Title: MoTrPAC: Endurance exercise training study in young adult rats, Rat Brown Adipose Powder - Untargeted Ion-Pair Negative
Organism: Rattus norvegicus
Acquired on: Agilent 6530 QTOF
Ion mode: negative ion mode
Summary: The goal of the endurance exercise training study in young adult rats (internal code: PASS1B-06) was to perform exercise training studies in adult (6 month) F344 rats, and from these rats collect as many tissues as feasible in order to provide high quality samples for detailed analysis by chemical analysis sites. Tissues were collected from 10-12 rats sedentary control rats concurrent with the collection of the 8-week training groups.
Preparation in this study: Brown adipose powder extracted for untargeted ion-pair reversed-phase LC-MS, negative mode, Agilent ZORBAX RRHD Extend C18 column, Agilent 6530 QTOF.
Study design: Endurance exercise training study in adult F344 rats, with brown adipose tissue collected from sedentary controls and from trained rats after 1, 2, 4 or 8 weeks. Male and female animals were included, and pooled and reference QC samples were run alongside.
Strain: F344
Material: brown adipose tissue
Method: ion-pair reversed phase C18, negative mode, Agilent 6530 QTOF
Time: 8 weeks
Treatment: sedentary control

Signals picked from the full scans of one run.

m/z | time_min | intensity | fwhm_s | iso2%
358.947 | 7.13 | 5.8e3 | 16 | -
143.992 | 7.13 | 5.4e3 | 14 | -
416.980 | 7.13 | 4.8e3 | 16 | -
400.977 | 7.13 | 4.5e3 | 17 | -
219.978 | 7.13 | 4.2e3 | 16 | -
522.963 | 7.13 | 4.1e3 | 13 | -
556.972 | 7.13 | 4.0e3 | 17 | -
282.958 | 7.13 | 4.0e3 | 16 | -
587.004 | 7.13 | 3.8e3 | 7 | -
474.968 | 7.13 | 3.7e3 | 16 | -
598.956 | 7.13 | 3.5e3 | 14 | 74
434.952 | 7.13 | 3.4e3 | 18 | -
176.988 | 7.13 | 3.1e3 | 18 | -
382.011 | 7.13 | 2.6e3 | 17 | -
242.965 | 7.13 | 2.1e3 | 11 | -
319.044 | 7.15 | 6.5e3 | 13 | -
1108.121 | 7.15 | 4.3e3 | 3 | -
119.948 | 7.15 | 3.8e3 | 7 | -
782.061 | 7.16 | 9.0e3 | 5 | -
722.059 | 7.16 | 4.8e3 | 3 | -
178.018 | 7.16 | 4.7e3 | 4 | -
1086.137 | 7.16 | 4.5e3 | 12 | -
559.028 | 7.16 | 4.3e3 | 10 | -
1024.120 | 7.16 | 3.6e3 | 10 | -
229.012 | 7.16 | 3.4e3 | 11 | -
655.995 | 7.16 | 3.1e3 | 12 | -
832.098 | 7.16 | 2.5e3 | 7 | -
698.078 | 7.18 | 9.3e3 | 10 | -
982.151 | 7.18 | 5.5e3 | 9 | -
892.122 | 7.18 | 5.1e3 | 7 | -
774.097 | 7.18 | 5.0e3 | 8 | -
578.027 | 7.18 | 3.1e3 | 10 | -
952.109 | 7.18 | 2.6e3 | 7 | -
955.617 | 7.18 | 2.4e3 | 9 | -
963.150 | 7.18 | 2.2e3 | 7 | -
1014.132 | 7.18 | 2.1e3 | 7 | -
408.012 | 7.21 | 3.7e3 | 7 | -
60.267 | 7.21 | 2.8e3 | 4 | -
60.216 | 7.21 | 2.2e3 | 4 | -
60.320 | 7.21 | 2.2e3 | 4 | -
951.607 | 7.23 | 3.5e3 | 7 | -
1012.630 | 7.25 | 1.0e4 | 9 | -
576.031 | 7.25 | 7.9e3 | 10 | -
673.094 | 7.25 | 5.4e3 | 10 | -
962.597 | 7.25 | 4.1e3 | 5 | -
700.075 | 7.25 | 3.7e3 | 10 | -
1023.623 | 7.25 | 3.5e3 | 5 | -
681.075 | 7.25 | 3.1e3 | 9 | -
551.044 | 7.25 | 2.4e3 | 8 | -
960.592 | 7.25 | 2.2e3 | 7 | -
1015.638 | 7.26 | 1.1e4 | 9 | -
638.024 | 7.26 | 8.3e3 | 10 | -
1062.017 | 7.26 | 7.8e3 | 4 | -
966.001 | 7.26 | 6.6e3 | 4 | -
954.616 | 7.26 | 6.4e3 | 5 | -
603.050 | 7.26 | 5.8e3 | 10 | -
802.029 | 7.26 | 4.4e3 | 5 | -
1155.977 | 7.26 | 4.0e3 | 5 | -
805.993 | 7.26 | 3.8e3 | 4 | -
1017.969 | 7.26 | 3.8e3 | 4 | -
820.091 | 7.26 | 3.5e3 | 10 | -
270.933 | 7.26 | 3.3e3 | 6 | -
657.989 | 7.26 | 2.8e3 | 9 | -
778.042 | 7.26 | 2.7e3 | 10 | -
842.072 | 7.26 | 2.6e3 | 6 | -
800.024 | 7.26 | 2.6e3 | 6 | -
730.089 | 7.26 | 2.5e3 | 9 | -
718.022 | 7.26 | 2.4e3 | 11 | -
699.082 | 7.26 | 2.3e3 | 11 | -
196.029 | 7.26 | 2.3e3 | 6 | -
965.605 | 7.26 | 2.3e3 | 9 | -
944.123 | 7.26 | 2.2e3 | 4 | -
726.042 | 7.28 | 5.5e3 | 6 | -
1064.625 | 7.28 | 5.3e3 | 5 | -
722.060 | 7.28 | 4.0e3 | 6 | -
766.087 | 7.28 | 3.3e3 | 6 | -
804.044 | 7.28 | 2.8e3 | 6 | -
826.107 | 7.28 | 2.4e3 | 6 | -
647.013 | 7.28 | 2.3e3 | 5 | -
902.089 | 7.28 | 2.2e3 | 6 | -
119.948 | 7.30 | 5.1e3 | 4 | -
1108.117 | 7.31 | 2.9e3 | 7 | -
1023.100 | 7.31 | 2.8e3 | 7 | -
1105.103 | 7.31 | 2.5e3 | 8 | -
421.971 | 7.33 | 5.2e3 | 9 | -
420.017 | 7.33 | 4.1e3 | 8 | -
385.039 | 7.33 | 3.9e3 | 9 | -
1029.117 | 7.33 | 3.1e3 | 6 | -
1127.091 | 7.33 | 2.5e3 | 6 | -
1092.112 | 7.33 | 2.2e3 | 5 | -
523.996 | 7.33 | 2.1e3 | 11 | -
219.979 | 7.35 | 8.5e3 | 13 | -
645.096 | 7.35 | 7.8e3 | 5 | -
383.984 | 7.35 | 4.1e3 | 14 | -
480.035 | 7.35 | 3.3e3 | 6 | -
508.032 | 7.35 | 2.9e3 | 8 | -
442.005 | 7.35 | 2.4e3 | 8 | -
404.048 | 7.36 | 1.1e4 | 8 | -
344.027 | 7.36 | 5.5e3 | 7 | -
429.011 | 7.36 | 4.8e3 | 14 | -
237.952 | 7.36 | 3.2e3 | 14 | -
319.955 | 7.36 | 3.0e3 | 13 | -
667.079 | 7.36 | 2.8e3 | 6 | -
401.954 | 7.36 | 2.2e3 | 6 | -
426.029 | 7.38 | 8.4e3 | 9 | -
502.015 | 7.38 | 4.5e3 | 9 | -
519.933 | 7.38 | 2.6e3 | 7 | -
501.960 | 7.38 | 2.1e3 | 10 | -
99.927 | 7.40 | 3.1e3 | 34 | -
511.014 | 7.40 | 2.8e3 | 11 | -
465.987 | 7.40 | 2.8e3 | 13 | -
494.931 | 7.40 | 2.2e3 | 10 | -
356.992 | 7.40 | 2.2e3 | 14 | -
143.992 | 7.41 | 8.5e3 | 13 | -
440.965 | 7.41 | 5.4e3 | 12 | -
482.983 | 7.41 | 4.0e3 | 10 | -
483.963 | 7.41 | 3.2e3 | 12 | -
538.998 | 7.41 | 3.1e3 | 32 | -
545.014 | 7.41 | 2.8e3 | 11 | -
310.203 | 7.41 | 2.4e3 | 39 | -
390.001 | 7.41 | 2.4e3 | 13 | -
480.986 | 7.43 | 9.6e3 | 11 | -
398.982 | 7.43 | 9.6e3 | 13 | -
416.982 | 7.43 | 7.3e3 | 11 | -
100.934 | 7.43 | 5.4e3 | 14 | -
176.989 | 7.43 | 4.8e3 | 9 | -
400.981 | 7.43 | 4.7e3 | 32 | -
334.979 | 7.43 | 4.4e3 | 9 | -
556.971 | 7.43 | 4.1e3 | 28 | -
598.959 | 7.43 | 4.1e3 | 11 | -
507.976 | 7.43 | 3.6e3 | 11 | -
258.992 | 7.43 | 3.3e3 | 14 | -
343.970 | 7.43 | 3.2e3 | 13 | -
540.973 | 7.43 | 2.8e3 | 12 | -
546.990 | 7.43 | 2.8e3 | 8 | -
446.964 | 7.43 | 2.4e3 | 22 | -
476.963 | 7.43 | 2.3e3 | 33 | -
662.989 | 7.43 | 2.3e3 | 13 | -
628.991 | 7.43 | 2.2e3 | 9 | -
376.921 | 7.43 | 2.1e3 | 8 | -
305.024 | 7.44 | 9.6e3 | 13 | -
132.925 | 7.44 | 9.4e3 | 32 | -
580.987 | 7.44 | 5.5e3 | 10 | -
587.003 | 7.44 | 5.3e3 | 12 | -
516.956 | 7.44 | 5.2e3 | 14 | 60
522.967 | 7.44 | 5.0e3 | 13 | -
425.973 | 7.44 | 4.1e3 | 12 | -
392.966 | 7.44 | 4.1e3 | 21 | -
700.118 | 7.44 | 3.4e3 | 5 | -
424.002 | 7.44 | 2.9e3 | 12 | -
438.987 | 7.44 | 2.8e3 | 8 | -
558.950 | 7.44 | 2.5e3 | 8 | -
382.989 | 7.44 | 2.3e3 | 7 | -
215.922 | 7.46 | 2.4e3 | 11 | -
235.980 | 7.46 | 2.3e3 | 25 | -
548.994 | 7.49 | 4.1e3 | 8 | -
507.001 | 7.49 | 3.3e3 | 9 | -
524.972 | 7.49 | 2.5e3 | 18 | -
425.001 | 7.51 | 7.1e3 | 8 | -
185.007 | 7.51 | 5.5e3 | 8 | -
157.013 | 7.51 | 5.0e3 | 4 | -
442.971 | 7.51 | 3.9e3 | 21 | -
271.012 | 7.51 | 3.5e3 | 7 | -
211.018 | 7.51 | 2.5e3 | 4 | -
542.976 | 7.51 | 2.3e3 | 14 | -
584.974 | 7.51 | 2.1e3 | 6 | -
189.008 | 7.53 | 8.0e3 | 8 | -
187.982 | 7.53 | 7.4e3 | 8 | -
113.023 | 7.53 | 6.8e3 | 7 | -
342.997 | 7.53 | 5.5e3 | 6 | -
474.970 | 7.53 | 4.9e3 | 29 | -
1024.005 | 7.53 | 4.1e3 | 6 | -
384.987 | 7.53 | 3.3e3 | 6 | -
85.028 | 7.53 | 3.2e3 | 4 | -
348.969 | 7.53 | 3.1e3 | 9 | -
160.963 | 7.53 | 2.8e3 | 4 | -
404.960 | 7.53 | 2.6e3 | 8 | -
206.982 | 7.53 | 2.4e3 | 4 | -
534.978 | 7.53 | 2.3e3 | 5 | -
288.983 | 7.53 | 2.2e3 | 6 | -
502.980 | 7.53 | 2.2e3 | 7 | -
191.983 | 7.53 | 2.2e3 | 6 | -
437.006 | 7.54 | 5.0e3 | 6 | -
78.960 | 7.54 | 4.9e3 | 10 | -
349.013 | 7.54 | 4.6e3 | 8 | -
87.010 | 7.54 | 4.6e3 | 8 | -
625.161 | 7.54 | 4.5e3 | 7 | 33
439.982 | 7.54 | 4.1e3 | 7 | -
466.992 | 7.54 | 4.0e3 | 5 | -
360.971 | 7.54 | 3.6e3 | 5 | -
476.104 | 7.54 | 3.2e3 | 4 | -
565.975 | 7.54 | 2.4e3 | 11 | -
311.015 | 7.56 | 9.5e3 | 9 | -
313.990 | 7.56 | 8.2e3 | 9 | -
320.093 | 7.56 | 5.7e3 | 6 | -
524.979 | 7.56 | 3.5e3 | 13 | -
342.075 | 7.56 | 3.2e3 | 4 | -
435.087 | 7.56 | 2.6e3 | 7 | -
328.937 | 7.56 | 2.4e3 | 5 | -
540.982 | 7.56 | 2.3e3 | 6 | -
